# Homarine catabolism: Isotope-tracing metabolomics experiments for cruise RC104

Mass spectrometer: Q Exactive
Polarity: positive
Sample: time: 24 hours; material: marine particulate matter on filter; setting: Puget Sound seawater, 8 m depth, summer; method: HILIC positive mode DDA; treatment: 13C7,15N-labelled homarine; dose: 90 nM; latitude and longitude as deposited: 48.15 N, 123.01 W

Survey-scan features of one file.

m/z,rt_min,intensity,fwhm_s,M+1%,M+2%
280.8868,11.97,7.5e3,17,-,-
170.1288,11.97,6.3e3,36,-,-
266.1233,11.99,4.4e4,25,15,-
178.9030,11.99,2.2e4,36,-,-
177.0246,11.99,1.3e4,20,-,-
284.8671,11.99,9.8e3,38,-,-
156.9840,11.99,9.7e3,7,-,-
664.1163,11.99,7.9e3,17,-,-
77.0392,11.99,7.4e3,40,-,-
98.0605,11.99,7.1e3,10,-,-
348.0701,12.01,1.9e4,27,-,-
248.9406,12.01,9.1e3,36,-,-
134.0965,12.01,7.5e3,52,-,-
360.1498,12.04,4.0e4,40,-,-
319.1134,12.04,1.2e4,23,-,-
228.0995,12.04,9.1e3,11,-,-
320.9108,12.04,8.3e3,29,-,-
252.0266,12.04,5.8e3,10,-,-
305.1706,12.06,2.7e4,20,-,-
303.9027,12.06,2.6e4,36,-,-
161.9988,12.06,1.0e4,41,-,-
204.9009,12.06,7.4e3,31,-,-
453.8442,12.06,7.0e3,22,-,-
305.9357,12.06,6.2e3,31,-,-
107.9671,12.08,1.5e4,69,-,-
122.9700,12.08,1.0e4,36,-,-
114.5586,12.08,1.0e4,17,-,-
101.0350,12.08,7.3e3,26,-,-
387.0871,12.08,6.8e3,13,-,-
179.1623,12.08,6.7e3,28,-,-
159.1685,12.08,5.9e3,20,-,-
239.9641,12.10,2.1e4,41,-,-
343.8953,12.10,1.1e4,13,-,-
313.0001,12.10,8.5e3,45,-,-
224.0706,12.10,8.5e3,42,-,-
231.9829,12.10,7.8e3,36,-,-
102.5359,12.10,6.9e3,36,-,-
69.0342,12.10,6.5e3,10,-,-
253.9648,12.10,6.4e3,11,-,-
87.0446,12.13,5.3e4,16,-,-
268.8932,12.13,3.2e4,38,-,-
218.8954,12.13,2.5e4,35,-,-
168.0437,12.13,2.1e4,20,-,-
302.8687,12.13,1.8e4,31,-,-
190.0710,12.13,1.6e4,17,-,-
300.9655,12.13,1.4e4,39,-,-
234.9177,12.13,9.5e3,38,-,-
105.0680,12.13,9.4e3,13,-,-
187.9448,12.13,9.1e3,33,-,-
326.8837,12.13,8.8e3,29,-,-
215.1455,12.13,8.8e3,44,-,-
327.9177,12.13,8.2e3,29,-,-
156.9839,12.13,8.1e3,10,-,-
108.0844,12.13,7.5e3,11,-,-
196.0848,12.13,6.6e3,8,-,-
147.0078,12.13,6.4e3,9,-,-
244.9344,12.13,6.0e3,8,-,-
236.8970,12.15,3.4e4,38,-,-
105.0743,12.15,3.0e4,23,-,-
261.9460,12.15,2.5e4,35,-,-
247.9603,12.15,1.4e4,43,-,-
226.9365,12.15,1.3e4,32,-,-
245.9274,12.15,1.1e4,35,-,-
219.9295,12.15,9.0e3,42,-,-
403.8501,12.15,7.0e3,32,-,-
223.0365,12.15,6.6e3,36,-,-
406.9170,12.15,6.6e3,32,-,-
109.0814,12.18,1.2e4,11,-,-
197.9719,12.18,9.3e3,38,-,-
98.0798,12.18,6.7e3,28,-,-
130.9329,12.20,3.7e4,49,-,-
334.0894,12.20,2.8e4,56,-,-
318.1119,12.20,1.3e4,55,-,-
284.9879,12.20,1.3e4,42,-,-
333.0554,12.20,1.0e4,38,-,-
281.9208,12.20,8.0e3,22,-,-
375.1159,12.20,7.5e3,24,-,-
166.0499,12.20,7.4e3,59,-,-
125.0446,12.20,6.5e3,67,-,-
215.0892,12.22,2.2e4,100,-,-
78.9563,12.22,2.1e4,66,-,-
142.0038,12.22,8.6e3,20,-,-
123.0489,12.22,8.1e3,17,-,-
196.0393,12.22,8.0e3,7,-,-
89.0602,12.22,6.7e3,27,-,-
126.0414,12.22,6.0e3,16,-,-
272.1426,12.25,1.4e4,76,-,-
287.9741,12.25,9.1e3,27,-,-
123.0554,12.25,8.4e3,35,-,-
180.0617,12.25,7.4e3,15,-,-
253.9987,12.25,6.6e3,16,-,-
214.0062,12.27,2.8e4,9,-,-
274.0684,12.27,1.0e4,15,-,-
260.0269,12.27,1.0e4,15,-,-
94.5472,12.27,9.6e3,32,-,-
181.1627,12.27,6.1e3,36,-,-
132.0656,12.30,1.9e4,19,-,-
133.0629,12.30,1.2e4,20,-,-
220.0199,12.30,1.1e4,27,-,-
150.0137,12.30,1.0e4,11,-,-
338.1819,12.30,8.9e3,14,-,-
322.9839,12.30,8.6e3,24,-,-
229.9801,12.30,8.0e3,21,-,-
158.1540,12.30,6.7e3,10,-,-
166.0644,12.32,5.1e4,9,-,-
268.0603,12.32,4.3e4,22,-,-
238.0450,12.32,2.9e4,17,-,-
155.0427,12.32,1.6e4,30,-,-
250.0128,12.32,1.5e4,25,-,-
156.0785,12.32,1.3e4,19,-,-
96.0448,12.32,1.1e4,84,-,-
133.0635,12.32,8.5e3,183,-,-
367.0604,12.32,7.1e3,17,-,-
197.0411,12.35,2.4e4,22,-,-
361.0558,12.35,1.8e4,19,-,-
274.0741,12.35,1.4e4,21,-,-
356.0392,12.35,1.2e4,18,-,-
530.0915,12.35,7.5e3,12,-,-
226.0377,12.35,6.5e3,9,-,-
233.0476,12.37,4.2e4,22,-,-
134.0633,12.37,3.8e4,19,-,-
133.0537,12.37,3.1e4,18,-,-
103.0524,12.37,2.8e4,18,-,-
193.0214,12.37,2.6e4,20,-,-
339.0738,12.37,2.6e4,17,-,-
186.0164,12.37,2.4e4,14,-,-
176.0561,12.37,2.1e4,12,-,-
323.0966,12.37,1.7e4,18,-,-
174.0761,12.37,1.6e4,21,-,-
360.0590,12.37,1.5e4,18,-,-
175.0592,12.37,1.5e4,12,-,-
381.0791,12.37,1.4e4,24,-,-
345.0913,12.37,1.3e4,14,-,-
106.0624,12.37,1.1e4,17,-,-
502.0952,12.37,1.0e4,15,-,-
340.0616,12.37,9.9e3,11,-,-
361.0466,12.37,9.4e3,19,-,-
322.0996,12.37,9.4e3,14,-,-
229.0668,12.37,9.0e3,19,-,-
171.0393,12.37,8.9e3,9,-,-
238.0180,12.37,7.2e3,9,-,-
176.0746,12.37,6.3e3,11,-,-
333.0603,12.39,5.1e4,18,21,-
198.0381,12.39,4.4e4,22,-,-
106.0687,12.39,4.2e4,17,-,-
88.0520,12.39,4.0e4,19,-,-
339.0649,12.39,2.3e4,18,-,-
377.0244,12.39,1.5e4,22,-,-
105.0591,12.39,1.5e4,19,-,-
254.0326,12.39,1.5e4,24,-,-
324.0178,12.39,1.3e4,27,-,-
508.1097,12.39,1.3e4,14,-,-
125.0710,12.39,1.2e4,37,-,-
258.0967,12.39,1.2e4,21,-,-
367.0730,12.39,1.2e4,19,-,-
486.1273,12.39,1.1e4,14,-,-
232.0443,12.39,9.0e3,18,-,-
195.0344,12.39,8.9e3,14,-,-
253.9954,12.39,8.7e3,25,-,-
186.1852,12.39,8.4e3,136,-,-
317.0953,12.39,8.2e3,9,-,-
269.0637,12.39,8.0e3,21,-,-
217.0701,12.39,7.8e3,12,-,-
384.3582,12.39,7.2e3,73,-,-
360.0527,12.39,7.2e3,9,-,-
524.0761,12.39,7.1e3,14,-,-
176.0932,12.39,6.4e3,11,-,-
234.0770,12.41,4.6e4,22,-,-
171.0764,12.41,3.6e4,19,-,-
252.0828,12.41,3.1e4,24,-,-
228.0309,12.41,2.0e4,24,-,-
207.9982,12.41,1.8e4,22,-,-
338.0770,12.41,1.5e4,18,-,-
345.0786,12.41,1.4e4,19,-,-
273.0770,12.41,7.8e3,19,-,-
230.0439,12.41,7.4e3,18,-,-
75.0941,12.41,7.2e3,17,-,-
382.0411,12.41,6.6e3,12,-,-
527.1582,12.43,4.8e4,21,21,-
355.0423,12.43,4.0e4,19,17,-
214.0062,12.43,3.0e4,19,-,-
255.0295,12.43,2.8e4,25,-,-
168.0784,12.43,2.7e4,28,-,-
317.0828,12.43,2.5e4,17,-,-
87.0550,12.43,2.4e4,18,-,-
232.0506,12.43,2.1e4,22,-,-
177.0902,12.43,1.5e4,14,-,-
308.0402,12.43,1.5e4,25,-,-
480.1134,12.43,1.4e4,9,-,-
285.1443,12.43,1.2e4,17,-,-
334.0573,12.43,1.2e4,18,-,-
85.0290,12.43,1.1e4,17,-,-
197.0348,12.43,1.0e4,19,-,-
196.0314,12.43,9.2e3,21,-,-
155.0814,12.43,8.2e3,18,-,-
205.1183,12.43,7.9e3,24,-,-
229.0406,12.43,6.9e3,8,-,-
88.0221,12.43,6.8e3,7,-,-
257.0995,12.43,6.4e3,9,-,-
132.1496,12.43,6.2e3,31,-,-
211.0564,12.45,2.7e4,25,-,-
322.1541,12.45,1.6e4,15,-,-
231.0409,12.45,9.3e3,22,-,-
344.0814,12.45,9.2e3,12,-,-
238.0549,12.45,9.0e3,19,-,-
264.9897,12.45,7.7e3,18,-,-
253.0228,12.45,7.5e3,10,-,-
109.0763,12.45,7.1e3,28,-,-
262.1114,12.45,6.5e3,8,-,-
170.0270,12.45,6.1e3,9,-,-
147.5956,12.45,6.0e3,12,-,-
250.0508,12.48,3.5e4,19,-,-
543.1321,12.48,1.0e4,15,-,-
383.0384,12.48,9.4e3,21,-,-
181.0306,12.48,8.7e3,15,-,-
140.0818,12.48,7.4e3,133,-,-
233.0383,12.50,4.1e4,28,12,20
522.2029,12.50,2.4e4,37,25,-
289.0081,12.50,1.3e4,41,-,-
82.0657,12.50,7.9e3,17,-,-
148.5274,12.50,5.8e3,8,-,-
198.0849,12.53,4.0e4,10,-,-
336.0956,12.53,3.9e4,19,-,-
247.9817,12.53,3.4e4,31,-,-
239.0520,12.53,1.3e4,25,-,-
201.2073,12.53,7.6e3,114,-,-
313.9534,12.53,7.2e3,42,-,-
341.0510,12.55,1.9e4,16,-,-
214.0588,12.55,1.2e4,8,-,-
98.0605,12.55,1.2e4,20,-,-
114.5586,12.55,1.2e4,77,-,-
177.1000,12.55,8.4e3,7,-,-
163.0736,12.55,8.1e3,22,-,-
146.0811,12.55,7.9e3,32,-,-
366.9735,12.55,7.8e3,24,-,-
262.0505,12.55,6.4e3,10,-,-
218.1498,12.55,6.4e3,11,-,-
246.1560,12.57,4.0e4,21,-,-
161.1284,12.57,4.0e4,44,-,-
144.0655,12.57,3.3e4,16,-,-
228.0371,12.57,1.6e4,30,-,-
689.2105,12.57,1.2e4,17,-,-
363.0329,12.57,1.1e4,19,-,-
182.0330,12.57,6.8e3,15,-,-
252.9984,12.57,6.1e3,11,-,-
98.0798,12.57,6.0e3,15,-,-
232.0042,12.59,2.4e4,30,-,-
399.1444,12.59,2.3e4,23,-,-
86.0970,12.59,2.1e4,133,-,-
307.0062,12.59,1.7e4,31,-,-
220.0815,12.59,1.2e4,22,-,-
347.9290,12.59,8.1e3,42,-,-
287.9740,12.59,6.8e3,9,-,-
83.0861,12.59,6.7e3,10,-,-
183.1138,12.59,6.4e3,10,-,-
219.0974,12.62,1.2e4,17,-,-
211.1077,12.62,9.0e3,129,-,-
90.1112,12.62,6.0e3,24,-,-
253.9987,12.62,5.8e3,16,-,-
398.0426,12.65,8.5e3,14,-,-
181.0307,12.67,1.7e4,21,-,-
217.0681,12.67,1.6e4,16,-,-
164.0737,12.67,1.3e4,16,-,-
138.0549,12.67,8.8e3,53,-,-
118.1228,12.67,8.3e3,59,-,-
241.1336,12.67,7.8e3,16,-,-
117.1024,12.67,7.0e3,57,-,-
241.0495,12.67,6.0e3,14,-,-
238.0671,12.69,7.6e3,18,-,-
120.1021,12.69,6.8e3,24,-,-
101.0827,12.69,5.7e3,9,-,-
206.0552,12.72,2.7e4,26,-,-
135.0418,12.72,2.3e4,20,-,-
88.0398,12.72,1.6e4,24,-,-
252.1440,12.72,6.6e3,34,-,-
254.0447,12.74,2.9e4,21,-,-
374.9398,12.74,8.6e3,16,-,-
107.0607,12.74,6.0e3,37,-,-
139.0552,12.77,2.9e4,20,-,-
199.9906,12.77,1.8e4,20,-,-
233.9661,12.77,1.6e4,21,-,-
217.9885,12.77,1.5e4,23,-,-
448.1655,12.77,6.9e3,13,-,-
221.0226,12.77,6.3e3,16,-,-
138.9872,12.77,6.1e3,34,-,-
180.1091,12.79,2.0e4,193,-,-
219.0226,12.79,1.7e4,23,-,-
137.0485,12.79,1.1e4,18,-,-
358.9622,12.79,7.8e3,18,-,-
74.0243,12.79,7.4e3,17,-,-
375.9738,12.79,6.8e3,18,-,-
286.2123,12.79,6.5e3,68,-,-
179.0056,12.79,6.0e3,18,-,-
235.9971,12.79,5.8e3,17,-,-
173.0210,12.81,2.6e4,28,-,-
684.2554,12.81,1.9e4,23,-,-
216.9847,12.81,1.0e4,25,-,-
236.1127,12.81,9.2e3,34,-,-
99.0921,12.81,8.5e3,31,-,-
183.0191,12.81,7.9e3,20,-,-
204.0867,12.81,7.3e3,27,-,-
276.1664,12.81,6.4e3,15,-,-
65.0267,12.81,6.0e3,26,-,-
178.0086,12.83,4.4e4,23,-,-
235.0001,12.83,3.7e4,23,-,-
274.9926,12.83,1.2e4,23,-,-
276.0266,12.83,8.1e3,16,-,-
239.9830,12.83,6.5e3,14,-,-
175.9523,12.83,6.1e3,17,-,-
213.0183,12.86,1.8e4,23,-,-
358.2009,12.86,7.5e3,27,-,-
80.9484,12.86,6.1e3,48,-,-
83.0861,12.86,5.8e3,10,-,-
98.9846,12.88,3.7e4,30,-,-
292.9905,12.88,1.2e4,21,-,-
124.0375,12.88,7.2e3,102,-,-
294.0246,12.88,5.8e3,16,-,-
138.0582,12.91,1.8e4,24,-,-
259.9817,12.91,6.5e3,19,-,-
193.9826,12.91,6.0e3,18,-,-
439.1420,12.93,2.0e4,14,-,-
462.2180,12.93,1.2e4,17,-,-
239.0337,12.93,8.4e3,16,-,-
146.0923,12.93,6.5e3,37,-,-
434.1867,12.96,2.8e4,15,-,-
325.0429,12.96,1.3e4,26,-,-
140.0107,12.96,9.2e3,34,-,-
125.0446,12.96,8.0e3,116,-,-
198.0090,12.96,7.7e3,7,-,-
608.0882,12.96,7.2e3,15,-,-
219.9893,12.98,1.2e4,21,-,-
846.3073,12.98,8.7e3,30,-,-
112.0872,12.98,6.8e3,39,-,-
223.0363,12.98,6.7e3,37,-,-
201.0344,12.98,6.5e3,20,-,-
302.0633,13.00,6.3e3,17,-,-
94.5472,13.02,8.0e3,91,-,-
102.5359,13.02,6.8e3,30,-,-
73.0403,13.02,6.6e3,34,-,-
195.0029,13.05,1.6e4,26,-,-
251.9943,13.05,6.8e3,17,-,-
184.0029,13.08,1.1e4,115,-,-
213.9756,13.08,7.5e3,24,-,-
273.9762,13.08,7.0e3,23,-,-
170.0117,13.10,3.1e4,22,-,-
123.0489,13.10,8.2e3,85,-,-
191.9937,13.10,7.7e3,19,-,-
190.9926,13.10,6.3e3,14,-,-
153.9577,13.12,1.4e4,109,-,-
157.9794,13.12,8.4e3,108,-,-
168.0291,13.12,7.1e3,23,-,-
141.0139,13.15,1.6e4,205,-,-
76.0763,13.15,1.1e4,68,-,-
299.1212,13.15,7.4e3,10,-,-
277.1393,13.17,2.8e4,17,-,-
300.9654,13.17,1.7e4,113,-,-
219.9295,13.17,1.3e4,82,-,-
196.9752,13.17,1.0e4,108,-,-
440.1162,13.17,9.1e3,24,-,-
445.0717,13.19,8.7e3,16,-,-
82.0532,13.19,6.0e3,45,-,-
179.1623,13.19,5.8e3,85,-,-
220.8873,13.22,9.8e3,26,-,-
101.0794,13.22,6.5e3,24,-,-
141.1134,13.22,5.9e3,47,-,-
338.0902,13.24,3.6e4,18,-,-
123.0072,13.24,1.3e4,99,-,-
124.0064,13.24,8.4e3,19,-,-
163.0753,13.24,6.1e3,33,-,-
179.0637,13.24,6.1e3,77,-,-
325.1592,13.27,7.9e3,22,-,-
313.0000,13.27,7.3e3,108,-,-
142.0141,13.27,6.0e3,10,-,-
170.0270,13.27,5.9e3,23,-,-
275.1712,13.29,1.7e4,17,-,-
225.0293,13.29,1.1e4,59,-,-
206.9339,13.29,8.9e3,100,-,-
165.0640,13.29,7.4e3,68,-,-
102.5359,13.29,7.3e3,13,-,-
134.0964,13.29,6.7e3,214,-,-
230.0844,13.29,6.5e3,65,-,-
347.1672,13.32,1.3e4,20,-,-
167.0678,13.34,6.0e3,46,-,-
140.0149,13.36,1.6e4,203,-,-
396.3945,13.40,1.2e4,206,-,-
335.0734,13.40,1.1e4,18,-,-
318.0596,13.43,1.1e4,17,-,-
232.1403,13.43,8.5e3,21,-,-
308.1159,13.43,7.9e3,14,-,-
492.3235,13.43,6.6e3,63,-,-
92.0711,13.43,6.4e3,67,-,-
324.0588,13.43,6.1e3,17,-,-
164.0083,13.45,7.0e3,31,-,-
527.1580,13.45,6.2e3,23,-,-
99.0921,13.45,6.1e3,23,-,-
101.0827,13.48,6.8e3,48,-,-
240.9981,13.50,1.6e4,101,-,-
139.9879,13.50,8.0e3,93,-,-
283.1374,13.50,6.9e3,21,-,-
201.2073,13.50,6.8e3,26,-,-
